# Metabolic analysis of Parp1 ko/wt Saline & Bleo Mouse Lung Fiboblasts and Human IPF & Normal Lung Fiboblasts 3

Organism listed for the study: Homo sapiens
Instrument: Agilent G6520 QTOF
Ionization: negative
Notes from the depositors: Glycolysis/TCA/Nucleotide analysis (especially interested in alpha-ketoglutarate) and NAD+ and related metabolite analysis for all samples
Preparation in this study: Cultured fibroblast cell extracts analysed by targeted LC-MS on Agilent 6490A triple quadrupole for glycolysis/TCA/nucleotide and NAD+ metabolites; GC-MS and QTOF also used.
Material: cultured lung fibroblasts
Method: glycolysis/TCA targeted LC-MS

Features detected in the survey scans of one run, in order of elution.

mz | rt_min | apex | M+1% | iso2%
176.989 | 31.27 | 9.3e2 | - | -
417.073 | 31.27 | 7.8e2 | - | -
724.987 | 31.29 | 1.3e3 | - | -
121.030 | 31.29 | 1.1e3 | - | -
150.934 | 31.29 | 8.7e2 | - | -
736.983 | 31.29 | 8.4e2 | - | -
723.490 | 31.32 | 1.1e3 | - | -
271.088 | 31.37 | 8.7e2 | - | -
174.989 | 31.39 | 9.3e2 | - | -
325.016 | 31.42 | 1.0e3 | - | -
699.480 | 31.42 | 8.8e2 | - | -
192.957 | 31.44 | 7.6e2 | - | -
195.030 | 31.45 | 8.4e2 | - | -
177.042 | 31.50 | 1.0e3 | - | -
274.050 | 31.53 | 1.3e3 | - | -
176.987 | 31.55 | 9.3e2 | - | -
712.482 | 31.57 | 8.9e2 | - | -
345.087 | 31.60 | 8.2e2 | - | -
299.002 | 31.63 | 8.4e2 | - | -
723.480 | 31.65 | 1.3e3 | - | -
174.953 | 31.65 | 7.8e2 | - | -
417.070 | 31.65 | 7.7e2 | - | -
199.169 | 31.72 | 1.0e3 | - | -
715.971 | 31.73 | 1.1e3 | - | -
208.071 | 31.77 | 2.0e3 | - | -
171.102 | 31.77 | 1.3e3 | - | -
339.032 | 31.77 | 9.0e2 | - | -
196.901 | 31.78 | 8.2e2 | - | -
316.060 | 31.78 | 8.2e2 | - | -
195.903 | 31.80 | 1.2e3 | - | -
265.146 | 31.80 | 1.1e3 | - | -
325.014 | 31.80 | 9.8e2 | - | -
152.933 | 31.80 | 7.8e2 | - | -
999.017 | 31.80 | 7.7e2 | - | -
171.136 | 31.82 | 1.8e3 | - | -
1007.999 | 31.82 | 1.3e3 | - | -
682.588 | 31.82 | 8.0e2 | - | -
723.481 | 31.83 | 1.3e3 | - | -
263.052 | 31.87 | 1.3e3 | - | -
269.247 | 31.87 | 8.2e2 | - | -
271.083 | 31.88 | 9.7e2 | - | -
121.032 | 31.95 | 1.1e3 | - | -
241.217 | 31.97 | 2.3e3 | - | -
176.895 | 31.97 | 1.2e3 | - | -
757.978 | 32.02 | 8.3e2 | - | -
92.928 | 32.02 | 7.7e2 | - | -
235.177 | 32.05 | 9.5e2 | - | -
357.932 | 32.07 | 8.8e2 | - | -
711.967 | 32.07 | 7.7e2 | - | -
174.990 | 32.08 | 9.4e2 | - | -
272.881 | 32.08 | 7.9e2 | - | -
171.100 | 32.11 | 1.2e3 | - | -
737.491 | 32.11 | 9.7e2 | 58 | -
345.088 | 32.11 | 7.8e2 | - | -
208.935 | 32.15 | 3.0e3 | - | -
129.090 | 32.15 | 1.1e3 | - | -
250.979 | 32.15 | 7.7e2 | - | -
263.052 | 32.16 | 1.3e3 | - | -
339.033 | 32.16 | 9.6e2 | - | -
223.019 | 32.18 | 1.2e3 | - | -
269.246 | 32.21 | 1.1e3 | - | -
177.041 | 32.23 | 1.0e3 | - | -
726.506 | 32.25 | 8.8e2 | - | -
171.102 | 32.28 | 1.2e3 | - | -
171.138 | 32.30 | 1.8e3 | - | -
711.976 | 32.33 | 7.9e2 | - | -
209.068 | 32.40 | 8.3e2 | - | -
339.029 | 32.41 | 7.9e2 | - | -
227.199 | 32.43 | 1.7e3 | - | -
196.903 | 32.43 | 8.6e2 | - | -
345.086 | 32.43 | 8.0e2 | - | -
305.019 | 32.43 | 7.8e2 | - | -
274.049 | 32.45 | 1.3e3 | - | -
724.989 | 32.45 | 1.0e3 | - | -
116.969 | 32.48 | 1.6e3 | - | -
121.032 | 32.48 | 1.4e3 | - | -
286.910 | 32.48 | 1.1e3 | - | -
177.039 | 32.48 | 1.0e3 | - | -
232.924 | 32.50 | 1.4e3 | - | -
325.017 | 32.53 | 1.3e3 | - | -
195.031 | 32.53 | 7.6e2 | - | -
281.248 | 32.56 | 1.3e3 | - | -
235.182 | 32.56 | 1.1e3 | - | -
780.026 | 32.60 | 1.1e3 | - | -
271.084 | 32.63 | 9.1e2 | - | -
417.072 | 32.63 | 8.3e2 | - | -
737.491 | 32.74 | 7.9e2 | - | -
225.080 | 32.78 | 7.9e2 | - | -
195.029 | 32.79 | 8.7e2 | - | -
176.987 | 32.79 | 7.5e2 | - | -
325.012 | 32.81 | 9.4e2 | - | -
248.043 | 32.83 | 1.8e3 | - | -
121.035 | 32.84 | 8.8e2 | - | -
712.483 | 32.84 | 8.4e2 | - | -
780.032 | 32.86 | 9.6e2 | - | -
265.147 | 32.89 | 9.1e2 | - | -
209.067 | 32.89 | 7.8e2 | - | -
603.960 | 32.98 | 8.0e2 | - | -
174.990 | 32.99 | 1.0e3 | - | -
723.475 | 33.03 | 9.8e2 | - | -
151.052 | 33.03 | 8.1e2 | - | -
299.001 | 33.09 | 8.4e2 | - | -
281.245 | 33.11 | 1.3e3 | - | -
171.101 | 33.13 | 1.1e3 | - | -
150.934 | 33.16 | 1.1e3 | - | -
593.975 | 33.16 | 8.3e2 | - | -
603.956 | 33.16 | 8.1e2 | - | -
269.244 | 33.19 | 8.9e2 | - | -
417.071 | 33.19 | 8.3e2 | - | -
345.085 | 33.19 | 7.8e2 | - | -
286.909 | 33.21 | 1.0e3 | - | -
235.180 | 33.21 | 1.0e3 | - | -
241.215 | 33.26 | 1.9e3 | - | -
195.905 | 33.31 | 1.3e3 | - | -
274.052 | 33.36 | 1.2e3 | - | -
311.168 | 33.39 | 1.0e3 | - | -
305.245 | 33.39 | 8.2e2 | - | -
232.924 | 33.42 | 1.5e3 | - | -
250.038 | 33.46 | 7.9e2 | - | -
171.100 | 33.47 | 1.1e3 | - | -
152.936 | 33.59 | 9.2e2 | - | -
339.029 | 33.59 | 8.7e2 | - | -
171.104 | 33.61 | 1.3e3 | - | -
725.994 | 33.61 | 8.5e2 | - | -
116.969 | 33.62 | 1.4e3 | - | -
176.986 | 33.66 | 1.0e3 | - | -
713.493 | 33.69 | 8.6e2 | - | -
325.014 | 33.71 | 1.0e3 | - | -
152.934 | 33.71 | 9.0e2 | - | -
171.100 | 33.72 | 1.0e3 | - | -
737.495 | 33.76 | 9.3e2 | 66 | -
711.476 | 33.76 | 8.0e2 | - | -
269.244 | 33.77 | 1.1e3 | - | -
723.483 | 33.77 | 9.4e2 | - | -
176.991 | 33.77 | 8.4e2 | - | -
345.088 | 33.77 | 7.8e2 | - | -
176.895 | 33.84 | 1.3e3 | - | -
357.930 | 33.86 | 2.1e3 | - | -
1176.238 | 33.86 | 2.0e3 | 22 | -
603.957 | 33.86 | 1.6e3 | - | -
481.963 | 33.86 | 1.4e3 | - | -
121.032 | 33.86 | 1.4e3 | - | -
796.019 | 33.86 | 1.3e3 | - | -
305.246 | 33.86 | 1.2e3 | - | -
593.976 | 33.86 | 1.1e3 | - | -
469.941 | 33.86 | 9.5e2 | - | -
269.242 | 33.86 | 9.2e2 | - | -
130.085 | 33.86 | 8.4e2 | - | -
883.000 | 33.86 | 8.1e2 | - | -
1092.136 | 33.86 | 7.9e2 | - | -
1043.030 | 33.86 | 7.7e2 | - | -
303.232 | 33.86 | 7.7e2 | - | -
884.006 | 33.87 | 9.4e2 | - | -
174.990 | 33.89 | 9.9e2 | - | -
195.030 | 33.89 | 7.6e2 | - | -
286.910 | 33.90 | 8.1e2 | - | -
199.169 | 33.95 | 9.3e2 | - | -
724.986 | 34.00 | 1.1e3 | - | -
209.069 | 34.04 | 8.7e2 | - | -
176.987 | 34.07 | 1.1e3 | - | -
339.032 | 34.07 | 8.1e2 | - | -
208.073 | 34.10 | 1.6e3 | - | -
999.015 | 34.10 | 8.3e2 | - | -
311.168 | 34.14 | 9.8e2 | - | -
150.934 | 34.15 | 9.8e2 | - | -
174.986 | 34.15 | 8.8e2 | - | -
176.896 | 34.15 | 8.7e2 | - | -
780.021 | 34.15 | 8.4e2 | - | -
271.086 | 34.17 | 9.0e2 | - | -
417.069 | 34.17 | 7.9e2 | - | -
192.957 | 34.19 | 9.3e2 | - | -
269.246 | 34.22 | 1.1e3 | - | -
152.930 | 34.25 | 9.2e2 | - | -
286.907 | 34.29 | 8.4e2 | - | -
286.103 | 34.29 | 8.2e2 | - | -
171.102 | 34.32 | 1.1e3 | - | -
209.070 | 34.35 | 8.9e2 | - | -
265.149 | 34.37 | 8.3e2 | - | -
151.049 | 34.37 | 7.8e2 | - | -
281.248 | 34.39 | 1.7e3 | - | -
269.247 | 34.44 | 8.2e2 | - | -
171.100 | 34.47 | 9.6e2 | - | -
274.053 | 34.48 | 1.1e3 | - | -
780.027 | 34.52 | 1.2e3 | - | -
121.030 | 34.55 | 1.0e3 | - | -
325.013 | 34.55 | 9.8e2 | - | -
286.908 | 34.62 | 8.9e2 | - | -
311.170 | 34.70 | 8.0e2 | - | -
941.001 | 34.77 | 2.2e3 | - | -
305.020 | 34.77 | 8.5e2 | - | -
271.087 | 34.78 | 8.3e2 | - | -
269.241 | 34.87 | 8.3e2 | - | -
